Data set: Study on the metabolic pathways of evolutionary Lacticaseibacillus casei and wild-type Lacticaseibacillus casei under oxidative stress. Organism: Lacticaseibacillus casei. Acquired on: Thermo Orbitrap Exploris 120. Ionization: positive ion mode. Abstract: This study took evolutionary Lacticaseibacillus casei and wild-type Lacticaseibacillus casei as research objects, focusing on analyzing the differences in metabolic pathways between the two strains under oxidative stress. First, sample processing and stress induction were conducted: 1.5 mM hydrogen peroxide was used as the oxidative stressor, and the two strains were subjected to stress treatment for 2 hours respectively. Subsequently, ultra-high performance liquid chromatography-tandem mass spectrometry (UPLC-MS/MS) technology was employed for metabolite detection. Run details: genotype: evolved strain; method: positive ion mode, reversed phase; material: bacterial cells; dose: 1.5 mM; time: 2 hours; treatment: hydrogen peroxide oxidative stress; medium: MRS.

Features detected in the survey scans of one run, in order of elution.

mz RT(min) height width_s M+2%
828.977 3.88 4.0e6 3 -
435.270 3.88 3.8e6 2 -
597.364 3.88 3.0e6 2 -
751.779 3.88 2.5e6 3 -
465.285 3.88 2.2e6 5 -
766.788 3.88 1.9e6 2 -
588.851 3.88 1.8e6 2 -
714.930 3.89 1.3e7 3 -
840.000 3.89 5.9e6 3 -
558.663 3.89 3.8e6 3 -
471.280 3.89 3.7e6 2 -
485.793 3.89 3.4e6 2 -
582.219 3.89 2.9e6 2 -
580.338 3.89 2.1e6 2 -
780.795 3.89 2.1e6 2 -
831.487 3.89 9.9e6 2 -
566.011 3.89 6.8e6 3 -
725.921 3.89 4.0e6 3 -
620.386 3.89 3.7e6 3 -
571.687 3.90 1.3e7 3 -
560.337 3.90 1.2e7 3 -
736.943 3.90 1.0e7 2 -
603.359 3.90 4.8e6 3 -
577.367 3.90 4.6e6 3 -
573.338 3.90 2.8e6 3 -
850.990 3.90 2.5e6 3 -
499.293 3.90 2.3e6 2 -
457.284 3.90 1.9e6 2 -
611.873 3.90 1.8e6 2 -
575.011 3.90 6.2e6 3 -
580.687 3.90 5.7e6 2 -
485.955 3.90 5.5e6 3 -
853.500 3.90 4.1e6 3 -
642.400 3.90 4.0e6 3 -
862.013 3.90 3.5e6 3 -
747.934 3.90 3.5e6 3 -
588.014 3.90 3.3e6 3 -
568.853 3.90 3.0e6 2 -
474.309 3.90 2.7e6 3 -
491.631 3.90 2.7e6 3 -
795.472 3.90 2.3e6 4 -
507.807 3.90 1.7e6 2 -
584.011 3.91 1.0e7 3 -
870.526 3.91 9.7e6 3 -
284.139 3.91 7.3e6 2 -
500.631 3.91 7.0e6 3 -
633.883 3.91 1.8e6 2 -
750.443 3.91 1.2e7 2 -
586.362 3.91 1.2e7 3 -
758.956 3.91 7.2e6 3 -
892.540 3.91 6.4e6 3 -
871.530 3.91 5.5e6 3 -
647.385 3.91 4.9e6 3 -
625.370 3.91 4.5e6 3 -
595.363 3.91 4.2e6 3 -
875.514 3.91 2.8e6 3 -
602.690 3.91 2.6e6 3 -
599.381 3.91 2.5e6 2 -
884.026 3.91 2.3e6 2 -
511.982 3.91 2.1e6 2 -
889.482 3.92 7.2e6 3 15
664.412 3.92 5.4e6 3 -
589.687 3.92 4.7e6 3 -
506.306 3.92 3.7e6 2 -
769.947 3.92 3.2e6 3 -
610.038 3.92 3.2e6 3 -
496.322 3.92 2.8e6 2 -
590.867 3.92 2.3e6 2 -
897.527 3.92 2.0e6 3 -
601.038 3.92 8.7e6 3 -
515.306 3.92 7.2e6 3 -
598.686 3.92 6.8e6 3 -
615.713 3.92 6.4e6 3 -
772.456 3.92 6.3e6 3 -
532.332 3.92 4.4e6 3 -
780.969 3.92 4.2e6 3 -
517.657 3.92 3.1e6 3 -
520.982 3.92 3.0e6 3 -
791.959 3.92 2.3e6 3 -
533.984 3.92 1.8e6 3 -
789.482 3.93 1.3e7 3 -
811.495 3.93 9.7e6 3 -
686.426 3.93 6.5e6 3 -
529.982 3.93 5.9e6 2 -
547.008 3.93 5.1e6 3 -
794.469 3.93 5.0e6 3 -
604.363 3.93 4.5e6 4 -
669.397 3.93 3.9e6 3 -
914.553 3.93 3.6e6 3 -
535.657 3.93 3.0e6 3 -
621.393 3.93 2.7e6 3 -
218.211 3.93 2.3e6 2 -
628.884 3.93 2.2e6 6 -
624.713 3.93 1.9e6 3 -
617.364 3.93 1.8e6 2 -
630.389 3.93 5.1e6 3 -
802.982 3.93 2.6e6 3 -
541.333 3.93 2.2e6 2 -
677.903 3.93 2.0e6 4 -
526.657 3.93 1.9e6 2 -
936.566 3.93 1.9e6 2 -
699.915 3.93 1.9e6 4 -
648.389 3.93 1.7e6 4 -
691.411 3.94 3.6e6 3 -
645.064 3.94 3.1e6 3 -
613.359 3.94 3.0e6 3 -
628.038 3.94 3.0e6 3 -
619.038 3.94 2.1e6 3 -
556.008 3.94 2.0e6 3 -
825.959 3.94 1.9e6 2 -
550.333 3.94 1.8e6 3 -
833.509 3.94 5.8e6 3 -
708.438 3.94 5.1e6 3 -
544.657 3.94 4.8e6 3 -
816.484 3.94 2.0e6 3 -
730.452 3.94 5.1e6 3 -
671.414 3.94 4.5e6 3 -
561.684 3.94 4.4e6 3 -
336.210 3.94 2.7e6 2 -
659.740 3.94 2.3e6 3 -
674.416 3.94 1.7e6 3 -
88.076 3.95 5.1e6 29 -
855.521 3.95 3.7e6 2 -
576.359 3.95 3.7e6 3 -
559.667 3.95 2.9e6 3 -
713.425 3.95 2.8e6 3 -
612.355 3.95 2.5e6 2 -
356.218 3.95 2.0e6 5 -
642.713 3.95 1.8e6 2 -
574.008 3.95 2.7e6 3 -
752.464 3.96 4.2e6 3 -
591.034 3.96 3.0e6 3 -
877.535 3.96 1.7e6 3 -
605.710 3.97 1.9e6 3 -
711.410 3.97 1.8e6 4 -
774.478 3.97 2.7e6 3 -
796.490 3.98 1.8e6 3 -
501.787 3.98 2.3e6 2 -
660.882 3.99 1.8e6 2 -
526.271 4.01 2.0e6 2 -
118.086 4.02 8.3e6 13 -
163.133 4.05 1.2e7 2 -
107.070 4.05 2.6e6 2 -
185.115 4.05 3.3e6 2 -
81.521 4.05 3.2e6 51 -
146.060 4.07 2.0e6 2 -
90.507 4.09 4.8e6 14 -
300.145 4.09 2.3e6 2 6
643.848 4.10 4.6e6 2 -
224.128 4.11 3.8e6 50 -
747.372 4.12 1.9e6 2 11
207.124 4.15 1.8e6 3 -
102.034 4.16 2.4e6 20 -
227.175 4.16 2.5e6 42 -
118.086 4.17 9.2e6 12 -
183.078 4.17 3.2e6 2 -
90.507 4.17 5.5e6 5 -
88.076 4.17 4.8e6 11 -
112.018 4.18 9.3e6 15 -
102.034 4.20 2.3e6 3 -
285.076 4.21 1.1e7 2 2
90.507 4.21 6.1e6 3 -
329.255 4.23 2.2e6 2 -
171.149 4.23 1.9e6 3 -
112.018 4.24 1.0e7 1 -
99.512 4.25 2.9e6 19 -
112.018 4.27 1.1e7 3 -
102.034 4.27 2.1e6 3 -
118.086 4.27 9.0e6 20 -
90.055 4.29 1.8e6 3 -
102.034 4.30 2.4e6 4 -
136.076 4.31 2.7e6 3 -
309.087 4.32 1.9e6 2 -
90.055 4.34 1.8e6 4 -
262.238 4.34 3.6e6 2 -
91.505 4.34 3.2e6 19 -
102.034 4.34 2.4e6 3 -
88.076 4.35 4.8e6 14 -
247.154 4.38 2.3e6 3 -
269.136 4.38 5.0e6 3 -
102.034 4.39 2.3e6 3 -
113.017 4.39 2.1e6 17 -
136.076 4.40 4.6e6 2 -
90.507 4.41 8.6e6 10 -
91.505 4.43 3.5e6 3 -
90.507 4.45 1.0e7 1 -
118.086 4.46 9.3e6 3 -
244.191 4.46 7.7e6 2 1
226.180 4.46 7.0e6 2 -
91.505 4.46 4.0e6 3 -
90.055 4.46 2.1e6 10 -
102.034 4.46 2.5e6 10 -
173.165 4.48 1.9e6 2 -
295.227 4.48 2.1e6 3 -
88.076 4.49 4.4e6 2 -
99.512 4.50 3.9e6 1 -
100.510 4.52 1.9e6 2 -
90.507 4.52 1.1e7 3 -
113.017 4.53 2.5e6 1 -
357.286 4.54 2.7e6 2 -
111.522 4.56 4.6e6 20 -
90.507 4.60 1.2e7 5 -
943.526 4.60 3.9e6 2 15
102.034 4.60 1.8e6 6 -
91.505 4.62 4.9e6 9 -
100.510 4.62 1.9e6 6 -
163.039 4.63 7.7e6 3 -
232.133 4.63 6.1e6 9 -
195.065 4.63 2.8e6 3 -
255.076 4.63 2.6e6 2 -
111.522 4.64 5.8e6 4 -
378.321 4.64 3.7e6 3 4
90.055 4.64 2.0e6 8 -
100.510 4.65 2.0e6 1 -
90.507 4.67 1.3e7 4 -
112.520 4.67 1.9e6 4 -
362.326 4.67 4.9e6 2 3
81.521 4.69 1.8e6 12 -
99.512 4.69 5.7e6 5 -
100.510 4.69 2.5e6 4 -
288.254 4.70 2.2e6 2 -
131.533 4.71 6.6e6 16 -
101.071 4.71 2.5e6 32 -
90.055 4.71 1.9e6 2 -
288.273 4.71 1.9e6 3 -
190.123 4.71 7.6e6 2 -
272.258 4.71 2.3e6 2 5
110.020 4.72 2.5e6 28 -
89.507 4.72 2.2e6 4 -
139.988 4.72 1.9e6 22 -
90.055 4.73 1.9e6 3 -
110.020 4.74 2.6e6 1 -
187.126 4.74 1.9e6 2 -
332.316 4.75 3.8e6 2 -
199.180 4.75 2.2e6 3 -
83.060 4.76 4.4e6 6 -
113.017 4.77 4.5e6 8 -
373.274 4.77 1.9e6 2 -
223.096 4.77 5.9e6 2 -
101.071 4.77 2.6e6 1 -
149.023 4.78 4.8e6 3 -
99.512 4.78 6.0e6 3 -
184.985 4.79 6.6e6 80 -
91.505 4.79 6.3e6 3 -
112.520 4.79 2.5e6 2 -
101.071 4.79 2.4e6 2 -
131.533 4.80 7.0e6 4 -
83.060 4.80 3.9e6 3 -
288.273 4.80 3.5e6 2 -
228.196 4.80 5.0e6 4 -
89.507 4.80 2.1e6 4 -
288.306 4.81 4.1e6 2 -
332.316 4.81 9.9e6 2 -
286.274 4.81 3.7e6 3 -
100.510 4.81 2.3e6 7 -
99.512 4.82 6.5e6 8 -
113.017 4.82 4.9e6 4 -
89.507 4.83 2.0e6 1 -
88.076 4.84 4.4e6 18 -
83.060 4.84 3.1e6 4 -
112.520 4.84 2.1e6 5 -
118.086 4.84 7.1e6 15 -
91.505 4.84 5.6e6 3 -
279.093 4.84 2.8e6 3 -
385.317 4.84 2.6e6 2 -
100.510 4.85 2.2e6 4 -
302.269 4.85 2.7e6 2 -
198.185 4.87 8.2e6 2 -
286.274 4.88 1.1e7 2 -
223.064 4.90 1.9e6 2 -
83.060 4.91 3.0e6 3 -
302.269 4.92 3.0e6 3 -
111.522 4.92 6.9e6 23 -
91.505 4.93 6.4e6 3 -
214.089 4.93 9.9e6 2 5
197.048 4.93 2.0e6 3 -
158.154 4.94 7.3e6 2 -
225.196 4.94 2.6e6 2 -
100.510 4.94 2.1e6 3 -
279.232 4.95 9.5e6 4 2
112.520 4.95 2.1e6 4 -
113.017 4.96 4.4e6 6 -
91.505 4.96 6.6e6 6 -
83.060 4.96 2.9e6 2 -
362.326 4.96 1.8e6 2 -
112.520 4.96 2.3e6 2 -
357.279 4.96 2.0e6 2 -
211.086 4.97 3.4e6 2 -
346.331 4.97 2.1e6 2 -
83.060 4.97 3.1e6 2 -
318.300 4.98 9.0e6 2 2
258.279 4.98 2.2e6 2 -
297.242 4.98 8.2e6 4 2
113.017 4.98 4.2e6 2 -
131.533 5.01 7.8e6 15 -
99.512 5.01 5.9e6 5 -
112.520 5.02 2.3e6 4 -
113.017 5.02 4.4e6 3 -
186.981 5.03 2.7e6 78 -
91.505 5.05 6.6e6 4 -
83.060 5.05 2.9e6 1 -
172.169 5.06 4.6e6 2 -
131.533 5.07 8.2e6 3 -
83.060 5.07 3.2e6 2 -
100.510 5.07 2.2e6 4 -
118.086 5.08 6.6e6 8 -
277.216 5.08 1.9e6 3 -
284.911 5.08 3.3e6 67 -
112.520 5.09 2.5e6 3 -
112.520 5.11 2.3e6 3 -
111.522 5.11 7.7e6 8 -
132.531 5.11 3.5e6 71 -
100.510 5.11 2.3e6 6 -
99.512 5.11 6.0e6 10 -
360.347 5.12 3.2e6 2 -
332.316 5.12 1.2e7 2 2
124.087 5.12 2.2e6 20 -
91.505 5.14 5.8e6 2 -
304.300 5.15 5.7e6 2 2
113.017 5.16 4.0e6 1 -
91.505 5.17 6.2e6 3 -
314.305 5.18 3.8e6 2 -
83.060 5.19 2.5e6 2 -
100.510 5.19 2.3e6 2 -
421.317 5.19 1.1e7 3 4
398.241 5.19 6.6e6 2 4
118.086 5.21 6.4e6 2 -
113.017 5.21 4.4e6 3 -
112.520 5.21 2.2e6 5 -
91.505 5.22 6.3e6 35 -
83.060 5.22 2.6e6 1 -
139.988 5.23 2.2e6 62 -
215.157 5.23 2.7e6 2 -
437.193 5.24 9.8e6 3 4
846.442 5.24 4.3e6 2 18
256.582 5.24 2.0e6 2 -
83.060 5.25 2.8e6 2 -
279.232 5.25 8.7e6 3 2
297.242 5.25 6.9e6 5 2
330.337 5.25 4.6e6 2 -
100.510 5.25 2.3e6 30 -
315.253 5.26 2.0e6 2 -
346.331 5.26 4.9e6 2 -
113.017 5.27 4.4e6 34 -
323.146 5.27 2.2e6 4 -
318.191 5.27 1.8e6 4 -
437.193 5.34 9.4e6 2 4
846.442 5.34 2.6e6 1 15
83.060 5.35 2.4e6 1 -
112.520 5.35 2.2e6 6 -
330.300 5.36 1.9e6 2 -
241.173 5.37 2.0e6 2 -
575.395 5.38 1.8e6 10 -
83.060 5.41 2.5e6 61 -
395.363 5.43 1.7e6 2 -
177.127 5.43 2.3e6 2 -
112.520 5.43 2.1e6 5 -
357.279 5.44 2.9e6 2 -
170.096 5.45 5.3e6 2 -
553.382 5.47 2.3e6 8 -
228.124 5.50 1.8e6 2 -
299.258 5.50 5.9e6 2 -
281.247 5.50 3.4e6 2 -
440.410 5.51 5.9e6 2 6
531.369 5.51 1.8e6 9 -
112.520 5.52 2.0e6 14 -
306.243 5.57 5.2e6 2 -
200.201 5.58 1.0e7 2 -
384.347 5.58 2.1e6 19 -
253.180 5.60 9.4e6 2 -
90.507 5.67 1.1e7 4 -
555.398 5.68 1.9e6 8 -
912.626 5.70 2.2e6 8 -
267.172 5.72 2.7e6 3 -
533.385 5.72 2.9e6 6 -
868.599 5.72 2.4e6 7 17
90.507 5.73 9.6e6 2 -
101.071 5.73 6.3e6 34 -
535.862 5.74 1.7e6 6 -
90.507 5.76 9.3e6 4 -
824.573 5.76 2.7e6 7 -
534.402 5.76 2.6e6 3 -
828.605 5.76 1.8e6 7 -
279.232 5.77 7.3e6 4 -
539.356 5.77 2.0e6 3 -
451.303 5.77 6.0e6 3 6
446.348 5.77 5.3e6 3 5
407.277 5.77 5.0e6 2 -
402.321 5.77 2.7e6 2 -
474.379 5.77 2.3e6 3 -
490.374 5.78 4.6e6 3 -
495.329 5.78 3.6e6 2 -
829.529 5.78 2.1e6 6 -
513.849 5.79 1.8e6 6 -
235.169 5.80 7.5e6 2 -
511.371 5.80 2.4e6 7 -
249.185 5.81 3.7e6 2 -
784.579 5.81 2.1e6 6 -
785.503 5.81 1.8e6 6 -
295.227 5.81 1.8e6 9 -
